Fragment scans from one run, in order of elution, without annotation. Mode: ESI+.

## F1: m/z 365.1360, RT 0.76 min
365.1377:100%,254.8952:5%,305.1354:5%,177.7865:5%,264.8769:5%,133.0830:5%,220.9351:5%,320.8292:5%,176.0995:5%,115.1114:4%,
302.2291:4%,353.8160:4%,282.9324:4%,342.1617:4%,331.3391:4%,257.0164:4%,269.9184:4%,295.0087:4%

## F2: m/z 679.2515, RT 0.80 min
365.1359:100%,337.1043:44%,366.1408:17%,338.1087:13%,365.1904:7%,367.1414:5%,368.1402:3%,188.0718:3%,163.0756:3%,179.0343:3%,
367.1898:3%,363.2820:2%,445.2246:2%,333.1722:2%,366.1802:2%,172.0317:2%,340.1112:2%,352.3478:2%

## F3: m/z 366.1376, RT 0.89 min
366.1414:100%,185.0795:28%,88.1006:27%,105.0323:25%,168.0733:24%,280.0737:24%,338.0115:23%,294.1382:21%,327.0575:20%,163.0729:20%,
94.9515:19%,101.0572:19%,285.0591:19%,152.0582:19%,167.0657:19%,183.0998:18%,253.0257:18%,199.0695:17%

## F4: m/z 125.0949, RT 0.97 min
125.0923:100%,84.9609:53%,81.0653:53%,106.9889:51%,107.0845:50%,97.1157:46%,88.9722:44%,91.9404:37%,96.9982:32%,105.0649:32%,
114.9257:31%

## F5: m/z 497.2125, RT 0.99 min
337.1045:100%,365.1334:28%,338.1081:19%,186.0841:10%,339.0612:7%,339.1090:7%,185.0812:7%,226.0730:6%,281.1060:6%,337.1595:6%,
170.0584:6%,317.1330:5%,309.2007:5%,416.5021:5%,97.0276:5%,239.1076:5%,265.0933:5%,454.1692:5%

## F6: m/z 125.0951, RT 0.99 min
125.0940:100%,99.0786:23%,114.0621:20%,107.0863:19%,97.1039:19%,106.9416:17%,83.0804:13%,113.9390:13%,106.9868:11%,78.9918:8%,
84.9572:6%,120.0448:2%

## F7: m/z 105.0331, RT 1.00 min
105.0325:100%,87.9458:13%,97.8851:2%

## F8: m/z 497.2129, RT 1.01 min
337.1052:100%,338.1067:60%,365.1267:19%,339.1085:17%,323.1149:10%,181.0853:10%,149.0605:10%,233.0328:9%,260.3152:9%,185.0803:9%,
192.0782:9%,267.0484:9%,280.1102:9%,315.0970:9%,223.0583:8%,115.0386:8%,281.1092:8%,495.3005:8%

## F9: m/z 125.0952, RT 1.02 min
125.0937:100%,98.0701:37%,106.9930:36%,107.0845:35%,108.0442:26%,81.0671:26%,83.0515:25%

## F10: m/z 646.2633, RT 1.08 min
149.0585:100%,315.1217:67%,337.1039:56%,332.1524:29%,150.0626:24%,100.8594:15%,338.1003:12%,261.1208:11%,316.1247:11%,336.9414:10%,
149.0842:10%,215.0853:10%,281.1092:9%,315.1783:9%,258.2219:9%,105.0339:9%,197.1305:9%,317.1277:9%

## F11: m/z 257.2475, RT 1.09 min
239.1484:100%,257.2439:100%,163.0740:78%,198.0470:77%,95.0464:72%,135.0784:70%,126.0442:68%,193.0850:68%,239.1210:68%,211.0896:66%,
123.0449:64%,177.0236:63%,123.1265:62%,197.0831:61%,182.0495:60%,240.1536:59%,240.8411:58%,105.0319:57%

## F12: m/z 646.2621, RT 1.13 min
149.0585:100%,337.1055:70%,315.1222:43%,150.0598:25%,332.1546:23%,316.1295:19%,267.1592:14%,333.2013:14%,108.0981:10%,338.9883:9%,
428.1281:9%,338.1046:9%,405.0688:9%,365.1395:8%,391.0929:8%,442.1221:8%,483.1489:8%,387.1560:8%

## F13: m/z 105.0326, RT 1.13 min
105.0312:100%,104.1176:26%,105.0752:17%

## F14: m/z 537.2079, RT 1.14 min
337.1037:100%,365.1388:21%,149.0588:18%,338.1092:16%,225.1122:13%,145.0424:11%,166.0822:11%,205.0970:10%,375.1677:10%,527.1270:10%,
203.0666:9%,311.1228:9%,110.0684:9%,400.0891:9%,419.1191:9%,226.1030:9%,306.1013:9%,336.1833:8%

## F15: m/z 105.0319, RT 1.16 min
105.0320:100%,87.0089:24%,84.9555:18%

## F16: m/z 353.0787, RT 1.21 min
239.0841:100%,183.1064:63%,353.0819:59%,245.0644:57%,331.2266:56%,351.2367:56%,273.0329:53%,127.0775:52%,206.1059:52%,169.0800:50%,
253.0480:50%,195.0612:49%,214.0809:49%,195.0930:46%,294.0771:45%,335.2981:45%,151.0965:42%,196.1300:41%

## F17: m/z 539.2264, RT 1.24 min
337.1061:100%,225.1121:48%,338.1058:34%,224.0929:19%,226.0731:14%,381.1405:14%,317.0943:14%,365.1417:14%,201.0406:13%,273.0428:13%,
279.0935:13%,307.1525:13%,339.1750:12%,537.1138:12%,227.1354:11%,405.0247:11%,227.1114:11%,337.0185:11%

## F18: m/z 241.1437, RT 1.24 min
183.1000:100%,209.0501:73%,123.0782:69%,164.0911:65%,165.1255:57%,241.1456:52%,205.0969:50%,99.0431:48%,165.0540:48%,181.0828:48%,
201.0659:47%,107.0466:43%,223.0585:42%,167.0931:42%,81.0296:41%,202.0170:41%,105.0303:39%,124.9710:39%

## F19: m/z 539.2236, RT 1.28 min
337.1043:100%,225.1095:36%,338.1075:22%,365.1483:16%,151.0987:14%,150.0645:12%,267.1263:12%,337.1749:11%,377.0645:11%,183.1078:11%,
215.0619:10%,368.0405:10%,224.0896:10%,133.0850:9%,239.0367:9%,397.1260:9%,227.1111:9%,253.3071:9%

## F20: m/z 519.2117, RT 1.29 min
188.0716:100%,205.0953:66%,337.1034:27%,151.0059:20%,365.1306:18%,344.1531:18%,307.1102:18%,211.0232:17%,139.0368:17%,317.1682:17%,
274.1176:15%,343.1582:15%,255.0533:15%,351.0761:15%,146.0566:14%,485.2083:14%,331.0237:14%,482.3140:14%

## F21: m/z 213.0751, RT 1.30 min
213.0728:100%,150.0604:95%,167.0663:76%,149.0614:63%,177.0898:53%,126.0442:49%,161.0888:42%,165.0946:42%,106.0341:39%,127.0729:39%,
151.0865:39%,125.0605:39%,135.0461:39%,151.0393:36%,135.0622:35%,167.1006:35%,105.0526:34%,121.0619:33%

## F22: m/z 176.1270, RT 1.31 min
141.0904:100%,159.1028:56%,115.0920:41%,115.0706:40%,79.0147:38%,158.0030:35%,118.0775:34%,97.0642:32%,146.9565:30%,79.0501:29%,
113.9645:28%,158.9580:28%,99.0766:27%,116.0686:27%,139.0720:27%,176.1255:27%,101.0952:26%,125.0953:26%

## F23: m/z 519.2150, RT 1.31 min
205.0962:100%,190.0723:41%,188.0701:39%,337.1061:30%,455.0124:25%,181.0484:24%,338.1137:23%,125.0931:23%,414.1482:23%,330.9297:23%,
88.1248:22%,360.0759:22%,159.0880:22%,280.1202:22%,152.0238:21%,207.1058:21%,418.0408:21%,189.0729:21%

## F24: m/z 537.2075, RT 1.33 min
337.1055:100%,338.1037:24%,225.1101:21%,205.0996:9%,371.1820:9%,377.0723:8%,223.0935:8%,226.1147:8%,283.0422:8%,152.0606:7%,
365.1339:7%,336.1283:7%,339.1087:7%,333.8834:7%,149.0629:7%,105.0322:6%,224.0897:6%,267.1524:6%

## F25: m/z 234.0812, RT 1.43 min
234.0796:100%,209.0990:49%,201.0772:41%,191.1319:40%,201.1562:37%,159.9733:36%,215.0710:36%,81.0331:34%,105.0334:33%,173.0801:33%,
197.0415:33%,217.1018:33%,211.9370:32%,158.0882:31%,180.0678:30%,216.8061:29%,125.0577:29%,143.0526:29%

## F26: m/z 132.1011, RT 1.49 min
132.0996:100%,86.0946:58%,78.9282:16%,113.9178:16%,116.0729:15%,122.0350:12%,113.0665:4%,88.0502:3%,97.1255:2%

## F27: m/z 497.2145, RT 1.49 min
337.1053:100%,338.1094:40%,185.0808:11%,167.0657:9%,183.0974:8%,365.1292:8%,227.0843:7%,274.8159:5%,133.0507:5%,285.1028:5%,
317.1329:5%,324.4026:5%,422.0988:4%,176.0385:4%,253.0985:4%,283.8221:4%,341.1801:4%,141.0529:4%

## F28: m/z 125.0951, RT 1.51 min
125.0950:100%,98.0957:42%,107.0856:40%,84.9590:39%,83.0804:35%,106.9416:30%,108.9076:30%,88.9328:29%,106.9910:28%,97.1020:27%

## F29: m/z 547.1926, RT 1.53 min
337.1044:100%,338.1098:32%,233.0775:23%,199.0975:6%,339.1307:5%,338.1686:5%,149.0556:5%,290.0648:5%,255.1741:5%,232.1779:5%,
375.1256:5%,501.0061:5%,234.0992:5%,471.1901:4%,231.0948:4%,265.0706:4%,371.0863:4%,386.0260:4%

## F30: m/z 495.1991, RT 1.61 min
337.1058:100%,338.1119:28%,185.0781:25%,241.0357:10%,133.0507:10%,308.1111:10%,101.9204:9%,274.9873:9%,181.0742:9%,309.1727:9%,
349.9079:8%,164.1358:8%,239.0922:8%,265.1484:8%,369.1934:8%,206.0545:8%,338.1618:8%,125.0620:8%

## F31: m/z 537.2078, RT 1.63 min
337.1033:100%,338.1062:41%,366.1376:32%,225.1111:30%,365.1401:17%,245.0644:15%,532.1038:13%,267.0518:13%,291.0408:13%,185.0822:13%,
337.1643:13%,338.1657:12%,248.1485:12%,105.0323:12%,267.1265:12%,368.1591:11%,535.3184:11%,430.1909:11%

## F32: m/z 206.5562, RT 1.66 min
105.0328:100%,187.0922:93%,189.0762:62%,121.0641:54%,107.0835:53%,100.0466:51%,123.0715:51%,195.0791:51%,171.0990:50%,151.1135:42%,
196.0548:41%,153.0944:38%,116.0665:38%,148.0430:38%,182.0818:38%,97.0629:37%,169.0903:37%,197.0134:35%

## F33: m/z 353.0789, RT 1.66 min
181.0847:100%,167.0801:51%,134.0868:45%,272.1007:45%,109.1297:44%,135.0785:44%,251.2550:43%,294.0974:42%,351.2177:42%,237.0862:40%,
248.1766:40%,283.1126:39%,223.0940:39%,159.1019:38%,207.8847:38%,163.0349:37%,135.0068:36%,344.6551:35%

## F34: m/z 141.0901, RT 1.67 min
141.0899:100%,97.0623:91%,114.0947:26%,82.0228:22%,113.1009:21%,116.9634:18%,85.0305:18%,99.0786:17%,83.0297:16%,131.9706:15%,
97.0256:14%,125.0931:14%,126.9587:12%,95.0871:12%,81.0653:11%,135.0484:10%,98.0650:7%,123.0790:5%

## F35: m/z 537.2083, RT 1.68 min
337.1052:100%,225.1100:45%,338.1050:33%,174.1998:13%,335.2288:12%,222.0797:12%,295.0526:12%,376.9798:12%,283.1460:11%,225.0609:11%,
223.0955:11%,503.4697:11%,516.1985:11%,241.0819:10%,124.1323:10%,243.9577:10%,267.1406:10%,356.0887:10%

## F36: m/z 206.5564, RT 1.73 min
189.0762:100%,179.0023:86%,190.1136:71%,119.0863:68%,147.1157:65%,108.0298:61%,189.1152:61%,188.0635:58%,189.1328:58%,171.1032:52%,
195.0402:52%,165.0564:49%,187.0930:49%,109.1048:48%,174.1054:45%,115.0750:40%,105.0307:38%,151.0793:35%

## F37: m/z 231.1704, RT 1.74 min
231.1700:100%,131.0725:39%,132.0964:31%,180.1104:30%,168.0709:28%,191.1016:28%,197.0247:27%,160.9881:27%,112.9799:26%,167.0699:26%,
169.1188:26%,173.0788:26%,118.0863:25%,213.1222:25%,213.1599:25%,179.0130:24%,117.0710:23%,121.0248:23%

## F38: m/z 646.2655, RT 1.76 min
149.0584:100%,315.1238:87%,337.1040:73%,316.1265:42%,332.1470:42%,150.0612:25%,365.1311:18%,335.1745:17%,291.0172:17%,642.2487:17%,
247.0570:16%,283.1328:16%,333.2085:15%,218.9745:15%,338.1068:15%,646.2750:15%,144.0863:14%,239.0862:14%

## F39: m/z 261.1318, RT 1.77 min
261.1330:100%,183.1404:13%,144.1222:11%,191.9738:11%,151.0697:10%,177.0503:10%,215.0127:10%,84.0418:10%,138.0940:10%,235.0829:10%,
96.0920:10%,95.0523:9%,185.0797:9%,130.0573:9%,255.0633:9%,242.0894:9%,165.0949:9%,161.0562:8%

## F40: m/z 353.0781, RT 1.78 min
351.2137:100%,353.0773:59%,181.0887:48%,78.9318:48%,240.3050:46%,312.3442:43%,283.0025:42%,122.0944:41%,205.0856:41%,250.1474:39%,
127.0731:37%,195.0626:37%,334.3054:37%,263.0907:35%,212.0557:34%,184.1020:33%,264.1267:33%,277.2403:33%

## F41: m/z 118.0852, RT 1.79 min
118.0862:100%,81.0690:33%,82.0095:24%,99.0431:24%,85.8925:2%

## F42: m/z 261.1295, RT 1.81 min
261.1314:100%,153.0526:11%,125.0954:10%,183.1012:10%,142.0913:10%,106.8924:10%,159.0769:10%,99.0411:9%,200.0243:9%,225.1475:9%,
242.2501:9%,126.1225:9%,179.1060:9%,227.0994:9%,133.0164:8%,149.0776:8%,169.0852:8%,190.1493:8%

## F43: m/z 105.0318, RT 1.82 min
105.0335:100%,103.0551:54%

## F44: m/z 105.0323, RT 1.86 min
105.0324:100%,102.0468:36%,85.4563:4%

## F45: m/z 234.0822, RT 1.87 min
207.0572:100%,179.0022:99%,187.0398:95%,220.0640:88%,199.0905:86%,198.0862:85%,110.0620:81%,143.0691:78%,155.1054:77%,189.0051:77%,
153.0894:74%,211.0528:74%,156.9379:69%,161.0787:69%,231.1009:69%,201.1475:65%,217.1061:62%,175.8197:61%

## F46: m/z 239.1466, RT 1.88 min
239.1435:100%,163.0753:85%,105.0336:66%,200.0297:64%,139.0728:56%,99.0410:55%,123.0780:54%,111.0401:53%,137.1331:53%,133.0850:51%,
135.1153:51%,117.0902:50%,204.1356:50%,89.0547:50%,154.0920:50%,170.9824:47%,223.0434:47%,89.0678:46%

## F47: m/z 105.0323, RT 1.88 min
105.0324:100%,77.0358:20%

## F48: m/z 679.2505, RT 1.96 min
365.1353:100%,337.1057:51%,366.1383:20%,338.1081:11%,367.1388:5%,193.2231:4%,337.1763:3%,149.0545:3%,215.9548:3%,258.0142:3%,
309.1235:3%,115.0365:3%,218.0603:3%,255.0311:3%,503.2910:3%,257.1065:3%,525.1427:3%,677.1879:3%

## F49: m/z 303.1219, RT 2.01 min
137.0593:100%,167.0777:15%,138.0626:13%,284.1788:11%,129.1023:10%,293.1243:10%,198.0613:10%,112.8912:9%,249.1391:9%,163.1111:9%,
285.1078:9%,115.0452:9%,125.0910:9%,143.1168:9%,213.0816:9%,137.1589:8%,182.0712:8%,255.0918:8%

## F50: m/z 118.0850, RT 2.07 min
118.0851:100%,75.0425:31%,114.9492:17%

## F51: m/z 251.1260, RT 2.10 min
251.1266:100%,181.0774:20%,232.0648:19%,181.0586:18%,98.9778:18%,112.0900:17%,197.0849:15%,211.0551:15%,107.0856:15%,199.0920:14%,
179.1007:14%,229.0717:14%,197.0107:13%,97.0981:13%,149.0581:13%,162.9917:12%,183.0703:12%,163.0730:12%

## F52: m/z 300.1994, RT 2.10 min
283.1783:100%,137.0571:93%,133.0850:33%,281.1408:29%,153.0895:28%,89.0604:27%,265.1419:27%,285.1331:22%,267.1720:22%,187.9163:21%,
257.2455:20%,143.1144:20%,199.1284:20%,239.1230:20%,147.1157:19%,169.0826:19%,123.0428:19%,123.0759:18%

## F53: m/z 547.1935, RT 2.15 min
337.1044:100%,233.0777:19%,338.1083:17%,285.1624:11%,277.1012:10%,240.0246:10%,187.0963:10%,325.1654:9%,228.0981:8%,307.1454:7%,
380.1360:7%,160.7964:7%,265.1008:7%,215.1396:6%,140.1057:6%,211.1245:6%,468.1534:6%,405.1327:6%

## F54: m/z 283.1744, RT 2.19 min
89.0586:100%,223.0931:70%,265.1405:52%,127.0417:47%,249.1171:45%,198.0388:43%,217.0743:40%,195.0597:38%,133.0876:37%,181.1589:37%,
248.1455:37%,190.0890:35%,225.1023:35%,209.1277:35%,247.2404:35%,196.0688:34%,243.0800:34%,130.0527:34%

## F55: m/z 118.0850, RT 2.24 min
118.0853:100%,99.1025:12%

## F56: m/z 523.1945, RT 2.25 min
337.1051:100%,338.1051:31%,209.0788:14%,251.1187:8%,195.1042:6%,176.1047:6%,339.1082:6%,283.1476:6%,265.9908:6%,267.1105:6%,
92.0187:6%,365.1376:5%,429.0829:5%,299.1474:5%,142.1459:5%,281.0963:5%,341.1768:5%,155.0264:5%

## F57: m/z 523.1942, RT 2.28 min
337.1058:100%,338.1072:21%,209.0765:17%,339.1088:6%,365.1294:5%,339.1415:5%,337.1597:4%,336.2270:3%,278.0847:3%,324.1451:3%,
127.0439:3%,343.1180:3%,438.8760:3%,208.1055:3%,204.0904:3%,247.0757:3%,296.1533:3%,425.1552:3%

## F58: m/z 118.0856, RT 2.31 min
118.0847:100%,112.9716:16%

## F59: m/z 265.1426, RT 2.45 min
265.1453:100%,209.1209:37%,199.0810:27%,249.1487:27%,112.0880:27%,196.0829:26%,204.1086:26%,171.0841:24%,187.1078:24%,109.1028:23%,
105.0670:22%,159.0996:22%,133.0646:22%,206.0918:22%,254.0896:22%,229.1183:22%,234.0867:22%,173.0933:21%

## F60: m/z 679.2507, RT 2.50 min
365.1365:100%,337.1048:66%,366.1403:42%,338.1046:18%,265.1391:8%,369.2000:8%,339.1387:7%,367.1541:5%,365.1886:5%,258.1714:5%,
136.0763:5%,369.0488:5%,339.1078:5%,295.1214:4%,506.1772:4%,243.1454:4%,343.1001:4%,223.1389:4%

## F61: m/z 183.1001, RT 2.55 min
183.1004:100%,123.0422:53%,165.0943:51%,137.0634:49%,123.0787:41%,155.0715:41%,125.0976:40%,109.0599:39%,159.9707:39%,125.0585:38%,
155.1031:37%,119.0856:32%,95.0469:31%,152.0705:29%,141.0496:27%,148.1204:27%,145.0471:26%,110.0975:26%

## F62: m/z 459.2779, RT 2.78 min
177.1116:100%,118.0858:94%,181.0464:76%,221.1446:64%,163.0786:57%,239.0676:55%,125.0620:54%,443.2442:54%,157.0475:53%,140.0725:52%,
233.0746:51%,405.1804:51%,275.0763:50%,185.0470:50%,155.1073:49%,311.2032:49%,90.0612:47%,261.1081:47%

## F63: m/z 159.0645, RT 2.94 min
159.0646:100%,141.0887:46%,117.0516:26%,99.0826:24%,97.0648:18%,123.0827:16%,99.0411:14%,136.9540:12%,122.1031:8%,125.0620:6%,
80.9723:1%

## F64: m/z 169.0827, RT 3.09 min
169.0843:100%,143.1073:69%,150.0597:60%,151.0806:56%,153.0870:56%,81.0707:50%,94.0607:48%,133.1002:46%,151.1013:45%,96.9846:41%,
91.9957:5%

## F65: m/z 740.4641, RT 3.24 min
740.4647:100%,723.4302:30%,133.0858:25%,337.1298:19%,177.1082:19%,351.1862:18%,307.1595:16%,151.0751:15%,409.2216:12%,725.4351:11%,
221.1093:11%,204.1217:10%,196.0856:10%,445.2791:10%,95.0814:10%,267.1254:10%,381.1842:10%,394.2283:10%

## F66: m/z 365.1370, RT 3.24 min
365.1355:100%,363.1792:19%,89.0562:15%,167.0733:15%,121.1014:11%,349.1951:11%,254.1402:10%,289.1411:10%,363.1526:10%,101.0602:10%,
188.0705:10%,129.0956:9%,228.1491:9%,157.0676:9%,139.1120:9%,109.0783:8%,270.1208:8%,329.2075:8%

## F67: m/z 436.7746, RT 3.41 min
435.2345:100%,177.1130:90%,89.0583:55%,133.0874:53%,221.1388:45%,175.1003:40%,233.0782:36%,417.1424:34%,199.1219:32%,107.0487:28%,
426.7228:27%,191.1897:27%,239.1202:26%,334.0911:26%,160.0538:26%,177.0583:26%,181.1257:26%,175.1212:26%

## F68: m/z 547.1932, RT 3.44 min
337.1048:100%,338.1080:21%,233.0784:19%,181.0525:7%,335.1906:4%,227.1294:4%,339.1087:4%,336.1942:3%,333.1613:3%,165.0871:3%,
338.1543:3%,220.1290:3%,127.0775:2%,313.2195:2%,83.0479:2%,87.0496:2%,275.1094:2%,314.6988:2%

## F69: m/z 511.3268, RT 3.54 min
511.3237:100%,305.1386:89%,509.2676:82%,89.0569:82%,502.8163:82%,133.0872:78%,223.1557:77%,177.1092:75%,295.6920:71%,193.1214:69%,
503.3122:67%,169.0854:65%,210.1184:65%,166.0910:62%,175.0959:62%,475.2981:62%,505.7936:62%,475.2211:59%

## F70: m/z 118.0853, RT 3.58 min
118.0845:100%,91.0545:19%,99.0393:18%,100.9935:17%,78.8984:12%

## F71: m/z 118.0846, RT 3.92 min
118.0851:100%,112.9778:17%

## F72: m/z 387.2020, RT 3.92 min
387.2055:100%,351.2174:77%,274.1870:55%,153.0846:54%,139.1073:52%,287.0765:50%,368.2469:48%,337.1072:47%,369.1892:46%,290.1462:45%,
307.0959:44%,349.1944:43%,189.0954:42%,177.0476:40%,185.1147:39%,240.1323:39%,333.2556:39%,149.0566:39%

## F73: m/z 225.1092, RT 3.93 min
207.1322:100%,109.0986:85%,193.0686:67%,171.0501:64%,207.0556:64%,125.0954:63%,158.0431:63%,113.0898:62%,149.0121:59%,97.0609:57%,
151.1160:53%,117.0645:52%,121.0948:52%,163.0704:52%,183.0838:51%,166.0847:50%,88.0782:49%,119.0842:49%

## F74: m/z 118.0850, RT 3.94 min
118.0863:100%,99.0747:16%,91.0600:15%

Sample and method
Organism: Homo sapiens
Instrument: maXis
Preparation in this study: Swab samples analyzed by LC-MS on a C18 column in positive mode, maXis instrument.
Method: C18 column, positive mode, maXis
Material: skin swab, head
Dataset: Surferbiome London
MassIVE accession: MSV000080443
